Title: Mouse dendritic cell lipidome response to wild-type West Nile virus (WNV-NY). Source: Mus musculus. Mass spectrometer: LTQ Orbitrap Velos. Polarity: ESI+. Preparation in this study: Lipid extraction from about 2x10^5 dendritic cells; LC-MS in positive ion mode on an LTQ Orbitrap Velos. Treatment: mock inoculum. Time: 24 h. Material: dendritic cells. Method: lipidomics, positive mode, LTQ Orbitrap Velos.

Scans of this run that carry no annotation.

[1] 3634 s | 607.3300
[
551.3557,"1.00"
336.1902,"0.43"
550.3577,"0.32"
279.1019,"0.31"
337.1793,"0.31"
280.1214,"0.31"
335.2025,"0.24"
495.2614,"0.23"
494.2749,"0.22"
272.2312,"0.16"
241.0720,"0.14"
273.2255,"0.13"
297.1249,"0.13"
281.1132,"0.12"
298.1433,"0.12"
271.2361,"0.10"
242.0400,"0.08"
223.0375,"0.07"
]

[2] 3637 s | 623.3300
[
417.1674,"1.00"
361.0988,"0.15"
567.2726,"0.04"
417.9982,"0.02"
]

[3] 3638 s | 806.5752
[
184.0105,"1.00"
588.3634,"0.18"
806.5856,"0.15"
370.1784,"0.11"
757.3441,"0.03"
788.6082,"0.03"
]

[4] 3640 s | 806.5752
[
184.0469,"1.00"
588.3964,"0.21"
370.1888,"0.08"
757.2415,"0.05"
788.7288,"0.03"
535.5611,"0.02"
]

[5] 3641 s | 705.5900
[
184.0751,"1.00"
185.0787,"0.26"
186.0794,"0.11"
]

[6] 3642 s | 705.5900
[
183.9951,"1.00"
184.9888,"0.31"
687.5636,"0.19"
186.0294,"0.14"
]

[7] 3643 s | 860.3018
[
314.3083,"1.00"
860.3038,"0.85"
184.0751,"0.10"
608.0194,"0.03"
]

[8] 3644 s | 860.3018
[
314.2871,"1.00"
608.0318,"0.46"
315.2767,"0.21"
842.7407,"0.11"
184.0285,"0.10"
620.0171,"0.10"
650.0329,"0.09"
268.2473,"0.08"
576.0419,"0.08"
841.9331,"0.06"
843.7300,"0.06"
605.6256,"0.05"
]

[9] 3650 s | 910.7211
[
893.3126,"1.00"
650.6461,"0.71"
750.5074,"0.67"
692.6127,"0.50"
780.3638,"0.46"
854.7324,"0.46"
889.0504,"0.46"
639.5896,"0.36"
892.5605,"0.36"
581.6884,"0.35"
742.4535,"0.31"
751.3512,"0.31"
785.4482,"0.30"
878.6804,"0.30"
529.4498,"0.30"
608.9878,"0.29"
611.4700,"0.28"
809.6082,"0.27"
]

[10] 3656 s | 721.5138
[
184.1008,"1.00"
665.5746,"0.38"
703.7465,"0.38"
661.4630,"0.29"
453.3739,"0.18"
702.7318,"0.14"
580.5884,"0.14"
185.0068,"0.12"
397.3011,"0.12"
663.5272,"0.12"
712.1112,"0.09"
466.6601,"0.09"
649.9453,"0.09"
521.4460,"0.08"
493.6953,"0.08"
691.3665,"0.08"
605.4241,"0.08"
368.1257,"0.07"
]

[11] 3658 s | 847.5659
[
829.7777,"1.00"
828.8463,"0.61"
830.6895,"0.43"
790.8926,"0.35"
637.3802,"0.35"
325.2747,"0.33"
656.0302,"0.29"
747.8907,"0.29"
723.8433,"0.24"
184.1313,"0.23"
787.7355,"0.21"
368.4102,"0.21"
577.5131,"0.21"
563.5145,"0.20"
831.7073,"0.19"
803.8267,"0.19"
576.3345,"0.18"
565.5797,"0.18"
]

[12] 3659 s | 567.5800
[
310.3552,"1.00"
282.3169,"0.95"
311.3489,"0.80"
283.3088,"0.58"
281.3134,"0.48"
309.3577,"0.42"
549.5936,"0.40"
328.3415,"0.32"
300.3243,"0.25"
329.3630,"0.22"
301.3546,"0.15"
299.2870,"0.14"
327.3431,"0.13"
312.3025,"0.11"
284.3485,"0.09"
511.2592,"0.04"
495.4995,"0.03"
361.1935,"0.02"
]

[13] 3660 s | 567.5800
[
310.3214,"1.00"
282.2713,"0.93"
311.3153,"0.74"
283.2755,"0.58"
281.2495,"0.44"
549.5662,"0.42"
309.3119,"0.42"
328.3380,"0.30"
300.2847,"0.27"
329.3080,"0.20"
301.3095,"0.14"
299.2680,"0.13"
327.3302,"0.13"
312.3244,"0.11"
284.2402,"0.09"
511.3124,"0.05"
361.1358,"0.02"
495.5286,"0.02"
]

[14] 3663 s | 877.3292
[
821.6176,"1.00"
860.1874,"0.74"
859.0106,"0.51"
845.8038,"0.27"
659.4332,"0.18"
861.6147,"0.18"
831.7684,"0.12"
309.1245,"0.11"
583.3777,"0.11"
727.5272,"0.11"
715.3228,"0.11"
499.4537,"0.11"
700.6606,"0.11"
603.3063,"0.10"
742.7076,"0.09"
576.6639,"0.09"
426.9323,"0.09"
805.6783,"0.09"
]

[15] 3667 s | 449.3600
[
431.4510,"1.00"
291.1418,"0.58"
141.0837,"0.50"
290.1796,"0.48"
142.1570,"0.38"
289.1398,"0.27"
309.2443,"0.23"
85.0975,"0.22"
308.2260,"0.19"
99.1137,"0.13"
430.4926,"0.12"
413.4688,"0.10"
432.4948,"0.08"
143.1499,"0.07"
295.2868,"0.05"
307.2923,"0.05"
421.5067,"0.05"
399.4738,"0.05"
]

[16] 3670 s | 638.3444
[
582.2509,"1.00"
526.1872,"0.34"
581.2470,"0.15"
470.2223,"0.11"
393.0898,"0.10"
394.0918,"0.09"
309.2809,"0.09"
525.1866,"0.08"
526.2827,"0.07"
337.0252,"0.07"
283.2670,"0.06"
255.2336,"0.05"
281.2499,"0.04"
338.0292,"0.04"
469.2177,"0.04"
311.2971,"0.03"
470.1279,"0.03"
]

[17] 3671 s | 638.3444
[
582.2740,"1.00"
621.4055,"0.32"
581.3290,"0.11"
620.6327,"0.08"
583.3141,"0.05"
526.3387,"0.03"
309.3249,"0.03"
619.5676,"0.03"
283.2832,"0.03"
580.5569,"0.03"
]

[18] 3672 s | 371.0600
[
195.0378,"1.00"
329.0099,"0.14"
116.9690,"0.13"
310.9994,"0.10"
371.0574,"0.08"
268.9521,"0.08"
353.0468,"0.04"
159.0163,"0.03"
118.9847,"0.02"
]

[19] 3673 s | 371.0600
[
328.9818,"1.00"
194.9617,"0.23"
353.0602,"0.19"
259.2289,"0.19"
355.0363,"0.13"
294.9701,"0.09"
310.9352,"0.09"
128.9975,"0.06"
241.1089,"0.06"
146.9451,"0.05"
269.0034,"0.04"
203.0608,"0.03"
237.0773,"0.02"
362.3648,"0.02"
]

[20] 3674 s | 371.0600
[
329.0047,"1.00"
194.9962,"0.27"
259.1447,"0.26"
355.1602,"0.20"
353.0864,"0.19"
294.9651,"0.10"
129.0014,"0.10"
310.9603,"0.08"
147.0498,"0.08"
241.1731,"0.06"
315.1062,"0.04"
268.9783,"0.04"
111.0354,"0.03"
252.9709,"0.02"
237.1181,"0.02"
]

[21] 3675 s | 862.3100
[
862.3098,"1.00"
315.3115,"1.00"
314.3083,"0.54"
316.3148,"0.15"
608.0200,"0.03"
609.0223,"0.03"
]

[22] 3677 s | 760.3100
[
760.3082,"1.00"
314.3079,"0.40"
184.0749,"0.24"
508.0241,"0.02"
]

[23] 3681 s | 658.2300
[
237.0813,"1.00"
239.0779,"0.40"
238.0818,"0.29"
163.0618,"0.06"
311.1006,"0.06"
313.0973,"0.05"
312.1013,"0.03"
181.0724,"0.02"
]

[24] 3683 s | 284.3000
[
267.2645,"1.00"
249.2569,"0.60"
247.2282,"0.14"
214.2007,"0.06"
165.1609,"0.06"
172.1930,"0.05"
186.1638,"0.04"
250.0953,"0.04"
268.1257,"0.04"
223.0939,"0.04"
239.1318,"0.04"
228.1632,"0.03"
224.0999,"0.03"
170.9985,"0.03"
136.0724,"0.03"
151.1632,"0.03"
83.8852,"0.02"
205.2233,"0.02"
]

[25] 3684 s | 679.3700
[
623.3256,"1.00"
661.6200,"0.38"
662.5363,"0.19"
567.3209,"0.19"
423.4702,"0.15"
525.4732,"0.12"
660.9819,"0.08"
437.4217,"0.06"
607.7818,"0.05"
255.1836,"0.05"
605.4382,"0.05"
537.4457,"0.04"
310.2925,"0.04"
657.3579,"0.04"
395.4626,"0.03"
606.9610,"0.03"
323.3847,"0.03"
624.3897,"0.03"
]

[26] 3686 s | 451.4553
[
397.4232,"1.00"
377.4217,"0.14"
433.4700,"0.07"
379.4203,"0.05"
398.0827,"0.05"
359.4244,"0.05"
361.4103,"0.04"
]

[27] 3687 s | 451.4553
[
397.4045,"1.00"
377.3813,"0.15"
433.3736,"0.06"
379.3444,"0.06"
359.3874,"0.04"
361.4175,"0.04"
]

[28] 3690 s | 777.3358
[
184.0749,"1.00"
476.0346,"0.64"
721.4377,"0.43"
353.1895,"0.41"
477.0391,"0.36"
520.0252,"0.21"
521.0297,"0.11"
149.1378,"0.08"
387.2946,"0.07"
462.6898,"0.07"
609.8778,"0.07"
302.0912,"0.07"
247.0456,"0.07"
215.1264,"0.07"
689.9511,"0.06"
286.7460,"0.06"
]

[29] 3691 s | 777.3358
[
759.2842,"1.00"
721.4890,"0.25"
760.3268,"0.19"
184.0501,"0.06"
758.6173,"0.05"
390.3396,"0.05"
391.4182,"0.05"
353.1673,"0.04"
592.6429,"0.04"
664.5864,"0.03"
392.3188,"0.03"
393.4504,"0.03"
636.6132,"0.03"
734.4343,"0.02"
388.3746,"0.02"
]

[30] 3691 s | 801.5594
[
184.0750,"1.00"
219.1761,"0.96"
270.3182,"0.22"
311.2914,"0.09"
505.0497,"0.08"
783.1763,"0.07"
774.8644,"0.07"
185.0772,"0.06"
705.1944,"0.06"
709.6454,"0.06"
212.9553,"0.06"
301.0327,"0.05"
372.0703,"0.05"
]

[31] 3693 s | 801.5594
[
219.1375,"1.00"
784.6603,"0.24"
783.9266,"0.20"
203.0570,"0.06"
728.6182,"0.06"
560.1460,"0.06"
727.9944,"0.04"
616.3993,"0.03"
660.8734,"0.03"
672.5048,"0.02"
]

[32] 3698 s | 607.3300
[
551.3569,"1.00"
336.1936,"0.44"
337.1973,"0.32"
550.3419,"0.27"
280.1308,"0.27"
279.1133,"0.24"
495.2455,"0.21"
335.1857,"0.21"
272.2288,"0.19"
494.2395,"0.17"
273.2000,"0.11"
271.1852,"0.11"
298.1114,"0.09"
281.0992,"0.09"
241.0519,"0.09"
297.1147,"0.09"
242.1007,"0.07"
223.0235,"0.06"
]

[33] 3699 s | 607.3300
[
551.3098,"1.00"
336.2068,"0.36"
337.2065,"0.27"
550.3194,"0.24"
280.0810,"0.24"
495.2537,"0.23"
279.1034,"0.21"
335.1809,"0.20"
494.2209,"0.16"
272.2121,"0.14"
273.1755,"0.12"
281.0704,"0.10"
298.1045,"0.10"
271.2003,"0.09"
241.0708,"0.08"
297.1182,"0.08"
242.0496,"0.07"
589.5906,"0.06"
]

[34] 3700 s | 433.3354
[
289.0776,"1.00"
275.1184,"0.94"
141.0886,"0.68"
415.4067,"0.67"
127.0967,"0.58"
320.9238,"0.37"
416.3480,"0.33"
377.1213,"0.29"
307.2411,"0.28"
293.2185,"0.28"
323.0045,"0.22"
149.0194,"0.16"
99.1236,"0.16"
319.0230,"0.09"
279.2224,"0.09"
414.7061,"0.07"
171.1260,"0.06"
209.0514,"0.06"
]

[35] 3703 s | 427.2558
[
427.2551,"1.00"
229.0034,"0.15"
265.0765,"0.14"
281.0716,"0.12"
279.0924,"0.10"
213.0083,"0.07"
197.0133,"0.06"
210.9927,"0.06"
297.0668,"0.06"
347.1557,"0.06"
263.0610,"0.06"
295.0874,"0.06"
279.0563,"0.05"
194.9977,"0.04"
214.9876,"0.03"
363.1502,"0.02"
247.0659,"0.02"
277.0768,"0.02"
]

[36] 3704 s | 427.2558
[
329.1465,"1.00"
261.0484,"0.96"
247.0721,"0.90"
178.9790,"0.59"
263.1583,"0.09"
194.9820,"0.08"
347.1830,"0.07"
164.9562,"0.07"
345.0480,"0.06"
277.0400,"0.05"
343.2277,"0.04"
279.0171,"0.04"
411.4037,"0.04"
409.4197,"0.04"
265.2234,"0.02"
328.0051,"0.02"
]

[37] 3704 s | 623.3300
[
117.0111,"1.00"
361.0997,"0.18"
417.1625,"0.16"
165.0326,"0.16"
159.0220,"0.15"
147.0219,"0.15"
353.1904,"0.12"
215.0851,"0.12"
211.0536,"0.11"
147.1182,"0.07"
323.1800,"0.07"
229.0046,"0.06"
434.1611,"0.06"
387.1520,"0.06"
331.0887,"0.06"
623.3231,"0.05"
371.2016,"0.05"
433.1578,"0.04"
]

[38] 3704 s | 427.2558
[
247.0549,"1.00"
329.1376,"1.00"
261.0765,"0.97"
178.9953,"0.69"
263.0591,"0.09"
195.0099,"0.08"
164.9765,"0.08"
345.1679,"0.06"
279.0967,"0.06"
277.0815,"0.06"
347.1693,"0.05"
343.1891,"0.05"
411.1291,"0.04"
409.4594,"0.03"
193.0078,"0.02"
]

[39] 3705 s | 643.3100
[
626.1661,"1.00"
267.2191,"0.18"
339.9964,"0.12"
269.3272,"0.11"
268.3003,"0.11"
342.1043,"0.10"
624.9089,"0.07"
587.5342,"0.04"
446.5373,"0.03"
585.2817,"0.03"
579.5089,"0.03"
195.0099,"0.03"
449.4716,"0.03"
340.9605,"0.02"
571.4797,"0.02"
474.6714,"0.02"
]

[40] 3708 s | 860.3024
[
314.3190,"1.00"
608.0553,"0.31"
315.3306,"0.18"
268.3001,"0.10"
184.0547,"0.08"
620.1791,"0.07"
650.1509,"0.07"
842.6151,"0.05"
]

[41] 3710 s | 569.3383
[
323.0645,"1.00"
240.9854,"0.51"
405.1432,"0.50"
256.9806,"0.30"
254.9647,"0.20"
325.0803,"0.19"
339.0600,"0.18"
255.0011,"0.17"
337.0800,"0.14"
238.9694,"0.13"
407.1586,"0.12"
307.0694,"0.11"
389.1477,"0.10"
270.9960,"0.07"
321.0488,"0.06"
487.2218,"0.05"
224.9911,"0.04"
421.1360,"0.03"
]

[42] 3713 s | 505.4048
[
487.4660,"1.00"
488.3094,"0.40"
449.3729,"0.29"
496.6594,"0.19"
433.4749,"0.17"
469.5128,"0.09"
283.1945,"0.08"
450.1960,"0.06"
209.1325,"0.06"
445.2742,"0.06"
447.3949,"0.05"
435.4621,"0.05"
451.4969,"0.05"
431.3351,"0.04"
347.2327,"0.04"
489.0721,"0.04"
335.3974,"0.04"
241.2983,"0.04"
]

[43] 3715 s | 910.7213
[
892.4462,"1.00"
668.7118,"0.83"
865.4623,"0.68"
877.0057,"0.67"
854.4753,"0.66"
893.2377,"0.53"
848.2687,"0.43"
717.4714,"0.43"
605.7891,"0.42"
655.5247,"0.42"
652.3748,"0.40"
627.0363,"0.38"
878.6332,"0.37"
572.2906,"0.36"
824.9673,"0.36"
793.8755,"0.31"
616.4759,"0.29"
466.3133,"0.29"
]

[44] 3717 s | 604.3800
[
279.1170,"1.00"
223.0538,"0.18"
297.1277,"0.16"
343.0889,"0.13"
361.0996,"0.11"
241.0643,"0.11"
335.1802,"0.08"
493.1931,"0.08"
417.1633,"0.05"
147.1183,"0.05"
549.2579,"0.05"
225.0690,"0.05"
399.1527,"0.04"
353.1906,"0.04"
437.1308,"0.03"
305.0343,"0.03"
117.0108,"0.02"
]

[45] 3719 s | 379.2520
[
329.1990,"1.00"
311.1884,"0.65"
261.1360,"0.62"
379.2518,"0.51"
259.1205,"0.45"
243.1253,"0.22"
277.1313,"0.19"
193.0728,"0.10"
327.1836,"0.10"
275.1154,"0.05"
191.0571,"0.05"
209.0678,"0.05"
175.0621,"0.02"
]

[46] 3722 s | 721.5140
[
184.0749,"1.00"
185.0786,"0.14"
308.2693,"0.14"
307.2659,"0.13"
397.2806,"0.03"
]

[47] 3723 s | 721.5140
[
184.0944,"1.00"
307.3512,"0.99"
397.4128,"0.97"
703.8518,"0.50"
308.2987,"0.41"
663.5217,"0.30"
661.5149,"0.29"
405.4812,"0.26"
597.6708,"0.23"
578.5106,"0.20"
565.6375,"0.17"
185.1093,"0.17"
704.7109,"0.13"
437.4248,"0.12"
577.5446,"0.12"
683.1084,"0.10"
580.6212,"0.09"
685.7930,"0.09"
]

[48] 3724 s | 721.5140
[
184.0124,"1.00"
397.3546,"0.71"
307.2654,"0.62"
703.6860,"0.49"
308.3232,"0.49"
661.6237,"0.47"
185.0226,"0.28"
405.4665,"0.24"
578.5121,"0.21"
663.4779,"0.21"
665.4487,"0.15"
676.9447,"0.13"
580.6698,"0.12"
503.4313,"0.11"
704.6605,"0.11"
451.4133,"0.10"
552.4492,"0.10"
662.8362,"0.10"
]

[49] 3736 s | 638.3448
[
582.2513,"1.00"
526.1877,"0.31"
393.0899,"0.12"
581.2470,"0.12"
525.1846,"0.09"
394.0930,"0.07"
337.0255,"0.05"
470.1280,"0.03"
283.2660,"0.03"
311.2981,"0.03"
255.2340,"0.03"
583.1995,"0.02"
170.1194,"0.02"
]

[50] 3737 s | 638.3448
[
582.2795,"1.00"
621.4474,"0.29"
620.7864,"0.19"
581.2912,"0.13"
526.2123,"0.06"
619.7241,"0.05"
580.6310,"0.05"
583.3569,"0.04"
269.2546,"0.03"
311.3578,"0.03"
593.6628,"0.03"
255.2343,"0.02"
297.3298,"0.02"
]

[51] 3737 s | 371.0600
[
195.0379,"1.00"
329.0101,"0.14"
116.9691,"0.13"
310.9995,"0.10"
268.9522,"0.08"
371.0576,"0.08"
353.0472,"0.05"
159.0164,"0.03"
]

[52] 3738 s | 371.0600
[
328.9961,"1.00"
195.0169,"0.22"
259.1642,"0.21"
355.0659,"0.20"
353.0621,"0.19"
295.0098,"0.11"
129.0126,"0.08"
310.9865,"0.07"
241.2211,"0.06"
147.1044,"0.06"
269.0570,"0.04"
313.1329,"0.02"
161.0527,"0.02"
287.0397,"0.02"
]

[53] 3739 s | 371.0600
[
328.9666,"1.00"
259.1177,"0.25"
195.0311,"0.20"
355.0969,"0.19"
353.0012,"0.19"
294.9834,"0.10"
311.0193,"0.08"
241.1097,"0.07"
146.9893,"0.07"
129.0557,"0.06"
268.8996,"0.04"
]

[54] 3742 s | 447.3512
[
289.1043,"1.00"
141.1084,"0.76"
307.1665,"0.33"
85.1042,"0.30"
99.1005,"0.19"
149.1241,"0.04"
429.4974,"0.03"
]

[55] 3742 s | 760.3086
[
760.3085,"1.00"
314.3081,"0.87"
184.0750,"0.71"
185.0786,"0.07"
508.0243,"0.03"
186.0796,"0.02"
]

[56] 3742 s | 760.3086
[
184.0589,"1.00"
314.2859,"0.82"
508.0182,"0.23"
185.0945,"0.14"
268.2606,"0.05"
371.1703,"0.05"
520.1063,"0.05"
315.2297,"0.04"
550.2211,"0.03"
]

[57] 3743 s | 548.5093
[
475.3387,"1.00"
531.4968,"0.35"
530.4792,"0.28"
282.2895,"0.17"
284.3479,"0.13"
419.3884,"0.07"
503.5616,"0.04"
493.3271,"0.02"
476.3402,"0.02"
]

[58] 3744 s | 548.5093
[
475.3556,"1.00"
531.4438,"0.27"
530.5175,"0.25"
282.3007,"0.16"
419.4218,"0.08"
503.3881,"0.06"
476.4172,"0.06"
493.0815,"0.06"
310.3045,"0.04"
306.3343,"0.03"
461.2118,"0.03"
281.2694,"0.03"
529.4279,"0.02"
249.2215,"0.02"
]

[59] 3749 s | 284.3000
[
267.2589,"1.00"
249.3142,"0.32"
266.2208,"0.27"
158.1558,"0.23"
256.2369,"0.17"
248.2841,"0.11"
199.2359,"0.06"
179.2207,"0.05"
239.2835,"0.05"
214.2690,"0.03"
125.1122,"0.03"
178.2103,"0.03"
185.1876,"0.03"
223.0237,"0.03"
114.0875,"0.03"
228.2868,"0.03"
137.1014,"0.02"
163.1805,"0.02"
]

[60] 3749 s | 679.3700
[
184.0750,"1.00"
279.1178,"0.15"
185.0809,"0.11"
335.1843,"0.09"
398.3148,"0.09"
238.0653,"0.08"
244.1373,"0.08"
578.1312,"0.08"
279.0150,"0.08"
676.7852,"0.08"
627.2247,"0.08"
210.2176,"0.08"
207.0840,"0.08"
274.3026,"0.07"
196.2266,"0.07"
290.7797,"0.07"
188.0076,"0.07"
100.0773,"0.07"
]

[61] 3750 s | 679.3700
[
661.7822,"1.00"
662.6361,"0.85"
623.5251,"0.82"
661.1188,"0.54"
538.7697,"0.36"
353.2481,"0.32"
297.1378,"0.29"
619.5826,"0.28"
621.7852,"0.26"
184.0772,"0.25"
567.4236,"0.24"
423.3983,"0.21"
395.4263,"0.19"
607.6943,"0.18"
652.6584,"0.16"
257.3210,"0.16"
605.5889,"0.16"
547.6331,"0.15"
]

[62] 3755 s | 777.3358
[
760.4613,"1.00"
721.4019,"0.82"
759.6292,"0.46"
390.2853,"0.37"
391.2482,"0.33"
636.6403,"0.23"
664.5962,"0.22"
361.1536,"0.21"
758.6569,"0.15"
387.4689,"0.13"
425.3518,"0.13"
717.6605,"0.12"
652.7800,"0.12"
592.7069,"0.10"
397.4642,"0.09"
184.0469,"0.09"
295.3156,"0.09"
388.3684,"0.08"
]

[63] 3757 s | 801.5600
[
184.0748,"1.00"
219.1759,"0.44"
270.3174,"0.14"
195.0375,"0.09"
505.0490,"0.08"
185.0796,"0.07"
791.2543,"0.04"
335.3387,"0.03"
179.9327,"0.03"
134.8330,"0.03"
]

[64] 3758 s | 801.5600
[
219.1144,"1.00"
784.6659,"0.23"
660.5510,"0.16"
783.9686,"0.15"
203.0822,"0.08"
728.5061,"0.08"
184.0581,"0.05"
783.0896,"0.04"
560.2412,"0.03"
504.1952,"0.03"
727.8636,"0.02"
743.5165,"0.02"
]

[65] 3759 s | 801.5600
[
219.1348,"1.00"
784.5829,"0.26"
660.7186,"0.18"
783.9030,"0.11"
728.4020,"0.11"
203.1529,"0.04"
783.0453,"0.04"
560.2610,"0.04"
184.2197,"0.03"
504.2657,"0.03"
766.7152,"0.02"
]

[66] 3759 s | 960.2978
[
314.3082,"1.00"
960.2972,"0.90"
315.3115,"0.08"
708.0138,"0.03"
]

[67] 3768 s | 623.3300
[
117.0111,"1.00"
417.1626,"0.83"
361.0997,"0.47"
353.1906,"0.28"
623.3260,"0.23"
387.1522,"0.21"
165.0326,"0.16"
323.1799,"0.14"
215.0849,"0.14"
147.0219,"0.14"
331.0888,"0.12"
371.2018,"0.11"
159.0219,"0.08"
211.0536,"0.08"
229.0046,"0.07"
434.1609,"0.06"
147.1183,"0.04"
210.9936,"0.04"
]

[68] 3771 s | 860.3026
[
860.2964,"1.00"
314.2963,"0.13"
608.0195,"0.05"
315.2588,"0.02"
184.0975,"0.01"
268.2358,"0.01"
620.0173,"0.01"
664.0505,"0.01"
650.0524,"0.01"
576.0160,"0.01"
]

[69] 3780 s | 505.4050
[
487.5194,"1.00"
488.4589,"0.35"
283.1206,"0.24"
417.0560,"0.11"
459.4379,"0.08"
221.1562,"0.08"
282.0918,"0.07"
433.4654,"0.07"
321.3680,"0.07"
449.4834,"0.07"
470.1149,"0.06"
319.3988,"0.05"
137.0545,"0.05"
151.1249,"0.05"
318.3036,"0.05"
415.4622,"0.05"
361.3828,"0.04"
445.3704,"0.04"
]

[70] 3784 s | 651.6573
[
593.6353,"1.00"
595.3619,"0.13"
633.7033,"0.09"
633.0327,"0.04"
365.3893,"0.03"
265.2769,"0.03"
594.6226,"0.02"
]

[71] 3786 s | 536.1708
[
299.0644,"1.00"
149.0462,"0.53"
281.0537,"0.48"
415.0406,"0.44"
344.9793,"0.23"
167.0570,"0.22"
359.0314,"0.17"
223.0657,"0.10"
221.0862,"0.09"
239.0970,"0.08"
341.0209,"0.07"
254.2504,"0.06"
308.2971,"0.05"
326.9686,"0.04"
225.0448,"0.04"
355.0729,"0.03"
503.1115,"0.02"
271.2769,"0.02"
]

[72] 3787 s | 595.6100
[
328.3428,"1.00"
311.3150,"0.81"
329.3461,"0.55"
312.3194,"0.50"
327.3395,"0.48"
595.6094,"0.41"
310.3349,"0.38"
310.3103,"0.38"
309.3290,"0.24"
577.5986,"0.04"
]

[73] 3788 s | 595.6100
[
310.3455,"1.00"
311.3108,"0.64"
309.3446,"0.50"
328.3419,"0.28"
577.6561,"0.17"
329.3341,"0.16"
327.3522,"0.15"
312.2646,"0.08"
576.6923,"0.02"
]

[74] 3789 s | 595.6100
[
310.3523,"1.00"
311.3237,"0.65"
309.3734,"0.50"
328.3784,"0.28"
577.6533,"0.17"
329.3626,"0.16"
327.3600,"0.14"
312.2958,"0.09"
576.7087,"0.03"
]
